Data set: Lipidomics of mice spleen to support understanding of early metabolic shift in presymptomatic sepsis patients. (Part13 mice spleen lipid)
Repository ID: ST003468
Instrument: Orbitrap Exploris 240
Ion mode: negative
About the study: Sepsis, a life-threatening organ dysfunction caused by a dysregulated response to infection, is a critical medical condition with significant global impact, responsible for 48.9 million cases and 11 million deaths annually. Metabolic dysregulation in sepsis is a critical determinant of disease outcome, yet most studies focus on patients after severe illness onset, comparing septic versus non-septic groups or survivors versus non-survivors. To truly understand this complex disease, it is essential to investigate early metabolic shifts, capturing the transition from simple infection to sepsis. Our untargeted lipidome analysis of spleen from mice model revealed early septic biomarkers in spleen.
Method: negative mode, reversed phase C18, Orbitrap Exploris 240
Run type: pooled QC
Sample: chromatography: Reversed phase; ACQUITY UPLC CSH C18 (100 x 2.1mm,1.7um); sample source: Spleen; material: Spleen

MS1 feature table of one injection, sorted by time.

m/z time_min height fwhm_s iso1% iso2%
799.145 3.05 2.4e5 5 81 39
416.074 3.06 6.4e5 5 - -
651.102 3.11 9.9e5 3 - -
711.067 3.11 7.6e5 4 - -
670.028 3.11 4.8e5 3 - -
729.995 3.11 4.5e5 3 - -
210.950 3.11 4.4e5 5 - -
653.103 3.11 3.7e5 2 - -
256.955 3.11 3.7e5 8 - -
713.067 3.11 3.5e5 3 48 -
672.026 3.11 3.5e5 3 - -
659.999 3.11 3.2e5 2 - -
771.993 3.11 3.0e5 3 - -
1309.202 3.11 2.8e5 3 105 78
219.845 3.11 2.6e5 6 - -
769.995 3.11 2.6e5 3 60 -
721.963 3.11 2.6e5 3 40 -
731.989 3.11 2.4e5 3 - -
571.111 3.12 5.9e5 4 45 61
709.096 3.12 5.5e5 3 59 -
859.113 3.12 4.7e5 3 61 -
493.242 3.12 3.3e5 5 - -
786.092 3.12 3.1e5 3 69 -
880.012 3.12 2.8e5 3 - -
482.166 3.13 2.6e6 3 26 64
518.142 3.13 1.8e6 3 23 84
599.098 3.13 4.3e5 3 - -
781.094 3.13 3.2e5 3 59 100
486.159 3.13 3.0e5 3 - -
224.027 3.14 9.0e5 8 - -
225.025 3.14 6.9e5 4 - -
298.047 3.14 6.7e5 7 - -
701.073 3.14 4.6e5 4 61 50
975.448 3.14 3.4e5 3 69 48
717.105 3.15 2.0e6 5 63 46
447.063 3.15 6.0e5 6 36 23
445.275 3.15 3.3e5 5 - -
523.252 3.15 3.2e5 5 - -
579.070 3.15 2.8e5 6 46 -
731.066 3.16 1.8e6 5 67 66
311.169 3.16 1.8e6 5 23 -
339.200 3.16 1.1e6 5 17 -
808.573 3.16 7.5e5 5 51 -
457.226 3.16 7.4e5 5 31 -
821.116 3.16 7.3e5 4 62 65
297.153 3.16 7.0e5 5 21 -
791.582 3.16 5.8e5 3 47 -
502.223 3.16 5.3e5 5 25 -
242.944 3.16 5.0e5 24 - -
803.106 3.16 4.0e5 3 52 48
842.490 3.16 3.2e5 3 - -
772.453 3.16 3.0e5 3 - -
310.931 3.16 2.9e5 14 - -
739.567 3.16 2.8e5 3 41 -
840.489 3.16 2.7e5 3 - -
309.174 3.16 2.7e5 4 - -
305.215 3.16 2.7e5 5 - -
473.270 3.17 2.2e6 6 26 -
325.184 3.17 1.9e6 5 22 -
393.277 3.17 1.8e6 3 27 38
421.226 3.17 1.3e6 5 24 -
265.148 3.17 6.3e5 4 - -
277.184 3.17 4.9e5 5 - -
291.200 3.17 4.6e5 3 - -
632.181 3.17 4.4e5 5 22 -
403.306 3.17 4.3e5 4 37 -
843.489 3.17 4.2e5 3 52 36
570.211 3.17 3.7e5 5 27 -
700.168 3.17 3.3e5 6 38 -
841.489 3.17 3.1e5 4 - -
293.179 3.17 2.9e5 5 - -
248.900 3.17 2.9e5 6 - -
457.298 3.17 2.6e5 5 - -
371.066 3.18 2.2e6 5 29 17
625.166 3.18 6.1e5 4 45 30
581.048 3.18 4.5e5 5 - -
417.071 3.18 4.4e5 3 33 -
492.195 3.18 4.3e5 6 37 -
225.008 3.18 3.3e5 7 - -
586.137 3.18 3.0e5 8 - -
597.079 3.20 2.5e6 3 50 32
299.026 3.20 2.0e6 5 - -
519.104 3.20 9.5e5 4 33 -
300.026 3.20 4.0e5 5 - -
777.071 3.20 3.9e5 3 46 -
541.257 3.20 2.9e5 6 - -
582.049 3.20 2.8e5 5 - -
301.023 3.20 2.6e5 5 - -
881.082 3.20 2.5e5 4 - -
482.166 3.21 2.3e6 3 24 56
206.973 3.21 2.0e6 13 - -
357.013 3.21 6.1e5 6 26 -
669.120 3.21 5.5e5 5 - -
518.143 3.22 1.8e6 3 - -
520.139 3.22 1.7e6 3 - -
709.097 3.22 1.1e6 3 - -
785.092 3.22 9.1e5 3 77 47
631.078 3.22 8.9e5 3 39 70
522.135 3.22 5.2e5 4 - -
707.075 3.22 3.6e5 3 - -
493.242 3.22 3.0e5 3 - -
757.075 3.23 7.5e5 3 - -
754.076 3.23 7.4e5 3 52 26
684.061 3.23 7.0e5 3 - -
665.137 3.24 2.6e6 3 - -
710.050 3.24 1.5e6 4 61 44
667.135 3.24 7.4e5 3 - -
676.026 3.24 3.5e5 6 - -
463.095 3.25 2.1e6 5 - -
593.122 3.25 1.6e6 3 49 -
464.095 3.25 1.1e6 3 - -
704.016 3.25 8.5e5 4 - -
699.107 3.25 6.6e5 4 - -
465.093 3.25 5.9e5 5 - -
449.044 3.25 5.0e5 3 - -
735.996 3.26 2.2e6 3 67 97
589.070 3.26 9.4e5 3 46 -
1200.193 3.26 9.2e5 5 96 102
203.074 3.26 8.8e5 4 - -
670.118 3.26 6.7e5 7 - -
201.071 3.26 5.2e5 5 - -
509.119 3.26 4.5e5 11 - -
227.494 3.26 2.9e5 6 - -
635.061 3.26 2.5e5 5 - -
203.087 3.27 2.3e6 4 - -
1124.188 3.27 1.9e6 4 109 99
491.090 3.27 1.7e6 3 38 23
508.122 3.27 6.0e5 3 - -
623.109 3.27 5.8e5 5 47 85
618.057 3.27 4.2e5 5 - -
378.918 3.27 2.8e5 14 - -
461.116 3.28 1.8e6 5 44 23
598.130 3.28 1.6e6 5 47 35
607.137 3.28 1.5e6 5 - -
507.121 3.28 9.5e5 13 - -
608.137 3.28 9.4e5 4 - -
609.135 3.28 6.9e5 4 - -
625.030 3.28 6.1e5 5 60 66
668.033 3.28 5.6e5 6 - -
730.040 3.28 5.3e5 5 - -
513.072 3.28 4.5e5 3 - -
606.140 3.28 4.3e5 5 - -
719.092 3.28 3.9e5 3 - -
637.131 3.28 3.6e5 4 - -
619.058 3.28 3.2e5 4 - -
693.034 3.29 6.9e5 5 - -
1198.204 3.29 6.1e5 5 81 -
720.010 3.29 5.8e5 5 48 110
830.135 3.29 4.7e5 3 - -
849.060 3.29 4.3e5 5 - -
848.057 3.29 4.1e5 3 - -
297.047 3.30 1.4e6 6 - -
649.130 3.30 1.2e6 5 46 -
683.006 3.30 5.4e5 3 56 95
224.027 3.30 5.2e5 3 - -
225.025 3.30 4.8e5 3 - -
734.018 3.31 1.6e6 6 60 -
745.117 3.31 1.1e6 4 72 54
645.130 3.31 6.0e5 6 67 -
655.068 3.31 4.4e5 4 - -
755.076 3.31 4.1e5 5 68 -
656.068 3.31 3.3e5 3 - -
372.901 3.31 2.5e5 9 - -
736.016 3.32 1.8e6 5 55 42
746.046 3.32 1.3e6 5 44 40
861.086 3.32 3.9e5 5 61 65
956.009 3.34 5.3e5 4 53 83
210.950 3.34 4.1e5 9 - -
945.981 3.34 3.6e5 5 81 -
731.066 3.35 2.3e6 4 - -
732.066 3.35 1.8e6 4 72 32
937.089 3.35 8.2e5 4 76 61
803.105 3.35 5.7e5 5 68 66
947.978 3.35 4.2e5 5 77 70
857.093 3.35 4.0e5 4 85 94
256.955 3.35 4.0e5 15 - -
884.112 3.35 2.8e5 4 81 66
641.107 3.36 1.3e6 4 58 45
821.116 3.36 1.2e6 5 72 70
935.108 3.36 9.0e5 5 77 -
697.108 3.36 7.1e5 4 47 -
757.075 3.36 4.7e5 3 47 47
711.070 3.36 3.1e5 6 - -
785.092 3.37 2.2e6 3 67 -
787.067 3.37 1.6e6 4 70 60
797.961 3.37 1.5e6 4 52 38
795.963 3.37 1.3e6 3 68 -
707.075 3.37 9.1e5 3 65 77
805.992 3.37 7.2e5 4 71 88
681.081 3.37 5.1e5 3 61 43
833.073 3.37 5.1e5 3 56 47
734.099 3.37 3.5e5 3 - -
833.939 3.37 3.4e5 4 63 53
691.972 3.37 3.1e5 3 31 26
706.004 3.37 2.9e5 4 57 76
735.098 3.37 2.8e5 3 - -
841.969 3.37 2.5e5 4 59 89
219.845 3.41 3.1e5 8 - -
621.111 3.42 2.3e6 3 52 35
640.036 3.42 8.0e5 3 47 63
630.007 3.42 7.7e5 3 50 94
493.242 3.42 2.6e5 8 27 -
744.047 3.43 2.0e6 3 62 -
535.134 3.43 8.3e5 4 49 -
297.047 3.44 1.8e6 4 - -
754.076 3.44 7.8e5 4 63 -
645.131 3.44 6.4e5 5 - -
646.131 3.44 4.5e5 3 - -
298.047 3.44 4.2e5 3 - -
759.004 3.46 1.0e6 6 69 77
373.045 3.46 8.9e5 4 34 -
751.022 3.46 6.8e5 6 46 -
1274.197 3.46 6.6e5 5 117 -
670.116 3.46 6.4e5 6 - -
694.055 3.46 4.3e5 5 47 -
937.332 3.46 2.5e5 7 - -
1314.163 3.46 2.4e5 6 - -
589.070 3.47 2.3e6 3 41 23
717.105 3.47 2.1e6 3 62 49
203.087 3.47 1.7e6 4 - -
1116.212 3.47 1.7e6 3 80 53
1223.272 3.47 1.7e6 3 116 -
639.127 3.47 1.6e6 3 52 -
743.140 3.47 1.4e6 3 68 49
641.103 3.47 1.3e6 5 57 49
1115.210 3.47 1.2e6 3 - -
449.043 3.47 8.3e5 4 41 23
203.074 3.47 7.3e5 3 - -
701.027 3.47 6.8e5 5 - -
1247.228 3.47 5.8e5 3 71 97
683.134 3.47 5.6e5 4 55 38
807.154 3.47 5.5e5 3 - -
491.090 3.47 4.5e5 4 - -
699.106 3.47 4.2e5 6 57 92
201.071 3.47 4.1e5 4 - -
696.148 3.47 4.1e5 5 - -
809.153 3.47 3.3e5 3 - -
825.041 3.47 3.1e5 5 - -
310.931 3.47 2.9e5 16 - -
299.044 3.47 2.8e5 5 - -
579.041 3.47 2.7e5 3 - -
595.097 3.48 1.5e6 3 48 52
1205.261 3.48 1.1e6 3 111 -
702.027 3.48 5.0e5 4 - -
761.148 3.48 5.0e5 3 - -
771.112 3.48 4.9e5 5 55 44
539.092 3.48 4.8e5 3 - -
703.026 3.48 4.4e5 5 57 53
795.088 3.48 3.9e5 5 66 63
651.040 3.48 3.8e5 4 - -
796.009 3.48 3.4e5 4 71 83
631.078 3.48 2.7e5 5 - -
495.049 3.48 2.7e5 4 - -
741.153 3.49 2.7e5 4 - -
777.084 3.49 2.6e5 6 - -
769.031 3.50 4.9e5 6 70 -
669.120 3.51 3.1e5 3 - -
579.070 3.52 3.9e5 3 57 -
1336.153 3.52 3.2e5 3 105 -
734.097 3.53 7.4e5 4 - -
759.987 3.54 1.8e6 4 61 74
795.964 3.54 1.3e6 4 66 103
735.096 3.54 5.6e5 4 60 25
770.017 3.54 5.2e5 3 68 58
731.063 3.54 4.7e5 5 - -
713.068 3.54 4.6e5 5 - -
759.074 3.54 4.2e5 3 71 69
732.064 3.54 3.6e5 5 - -
805.991 3.54 2.4e5 3 54 76
910.003 3.55 3.3e5 5 67 89
733.063 3.55 2.7e5 5 - -
891.079 3.56 4.2e5 5 72 64
489.111 3.57 7.6e5 4 41 23
695.130 3.57 5.0e5 4 51 43
714.055 3.57 3.7e5 3 63 78
700.002 3.59 1.4e6 4 47 66
689.974 3.59 1.4e6 4 54 99
744.047 3.59 7.6e5 3 65 -
734.019 3.59 6.0e5 11 - -
693.969 3.59 5.1e5 4 38 24
653.081 3.59 5.1e5 4 51 39
736.017 3.59 4.9e5 8 62 -
710.031 3.59 4.6e5 4 51 37
821.115 3.59 3.7e5 6 - -
822.116 3.59 3.3e5 4 - -
681.942 3.59 3.1e5 4 48 56
773.107 3.60 4.0e5 3 64 41
935.107 3.60 2.9e5 6 82 89
206.973 3.63 1.5e6 14 5 -
630.007 3.63 1.2e6 4 44 82
640.036 3.63 1.1e6 4 46 61
210.950 3.63 4.8e5 13 - -
256.955 3.63 4.2e5 13 - -
634.002 3.63 3.4e5 4 40 19
593.117 3.63 3.3e5 4 46 32
650.065 3.63 3.0e5 4 48 34
493.242 3.63 2.6e5 13 - -
786.089 3.65 4.4e5 5 77 -
804.013 3.65 4.4e5 5 67 86
795.982 3.65 3.0e5 5 49 39
793.985 3.65 2.5e5 5 64 -
219.845 3.66 4.3e5 12 - -
205.840 3.66 2.5e5 11 - -
221.842 3.67 2.9e5 12 - -
207.837 3.67 2.6e5 11 - -
670.121 3.72 3.3e5 2 - -
521.082 3.73 2.0e6 7 54 45
579.070 3.73 7.9e5 5 - -
733.065 3.74 1.1e6 4 - -
611.132 3.74 8.1e5 7 62 -
821.116 3.74 6.7e5 5 - -
505.052 3.74 5.7e5 6 - -
812.033 3.75 2.5e6 17 - -
731.066 3.75 1.7e6 5 - -
763.156 3.75 1.3e6 5 - -
865.502 3.75 1.3e6 3 83 -
829.058 3.75 1.2e6 3 - -
391.092 3.75 1.2e6 4 - -
857.057 3.75 9.0e5 5 - -
868.048 3.75 8.8e5 6 - -
783.096 3.75 8.4e5 6 72 -
655.068 3.75 8.0e5 6 - -
844.013 3.75 7.7e5 6 - -
325.184 3.75 7.4e5 6 - -
826.062 3.75 7.0e5 5 - -
867.128 3.75 6.2e5 6 - -
814.031 3.75 5.7e5 17 - -
227.494 3.75 4.7e5 5 - -
299.043 3.76 2.4e6 5 - -
507.121 3.76 2.2e6 5 33 -
709.168 3.76 2.0e6 4 69 49
754.178 3.76 2.0e6 5 - -
746.167 3.76 1.6e6 6 68 41
433.102 3.76 1.2e6 4 - -
373.045 3.76 1.1e6 5 - -
764.156 3.76 1.1e6 3 - -
201.071 3.76 1.1e6 5 - -
849.123 3.76 1.1e6 5 54 58
827.061 3.76 1.1e6 5 - -
431.104 3.76 1.0e6 4 - -
846.011 3.76 9.9e5 14 - -
823.063 3.76 9.7e5 4 - -
831.048 3.76 9.7e5 5 74 63
855.056 3.76 7.2e5 5 74 -
843.057 3.76 6.8e5 5 61 84
825.062 3.76 6.3e5 5 - -
841.172 3.76 5.5e5 6 - -
814.101 3.76 4.4e5 8 - -
288.936 3.76 3.5e5 11 - -
445.084 3.77 2.1e6 5 35 25
203.074 3.77 1.4e6 5 - -
765.154 3.77 9.0e5 5 53 -
813.102 3.77 4.7e5 6 - -
870.048 3.77 4.5e5 13 - -
745.117 3.78 1.3e6 5 - -
746.120 3.78 1.0e6 5 - -
317.072 3.78 9.8e5 5 - -
299.026 3.78 6.1e5 6 - -
565.109 3.79 1.1e6 4 59 -
645.130 3.82 1.2e6 4 57 75
443.247 3.82 6.0e5 4 - -
718.125 3.82 3.9e5 3 - -
716.126 3.83 1.1e6 4 - -
754.076 3.83 8.2e5 3 53 43
744.047 3.83 7.6e5 5 61 -
655.159 3.83 7.0e5 8 - -
848.009 3.83 4.9e5 10 63 -
1347.243 3.83 4.0e5 3 73 72
869.054 3.83 3.6e5 8 - -
845.014 3.84 4.1e5 10 - -
773.143 3.84 2.8e5 5 51 -
657.160 3.84 2.5e5 4 - -
806.044 3.84 2.5e5 7 - -
871.048 3.85 2.6e5 10 - -
813.032 3.86 1.1e6 18 - -
505.051 3.88 8.7e5 5 50 30
667.141 3.88 5.2e5 5 63 35
732.067 3.88 2.9e5 5 - -
784.068 3.89 2.2e6 4 62 47
721.127 3.89 2.1e6 3 63 78
748.146 3.89 1.3e6 4 61 45
685.152 3.89 6.2e5 5 58 45
641.107 3.89 6.2e5 5 55 32
821.117 3.89 3.3e5 7 73 70
744.135 3.89 2.5e5 3 - -
804.014 3.91 3.8e5 6 59 55
935.107 3.91 2.8e5 7 79 59
793.985 3.92 2.8e5 5 72 103
493.242 3.93 2.5e5 9 28 -
841.502 3.95 1.0e6 5 60 15
705.097 3.95 5.5e5 8 66 83
783.114 3.96 1.4e6 5 59 39
831.094 3.97 1.8e6 4 61 51
839.990 3.97 6.5e5 4 71 108
850.017 3.97 6.1e5 3 59 72
732.116 3.97 3.1e5 5 52 56
831.960 3.97 2.9e5 4 60 76
723.146 3.98 3.1e5 3 48 -
736.016 3.99 4.9e5 5 - -
734.019 3.99 4.3e5 4 - -
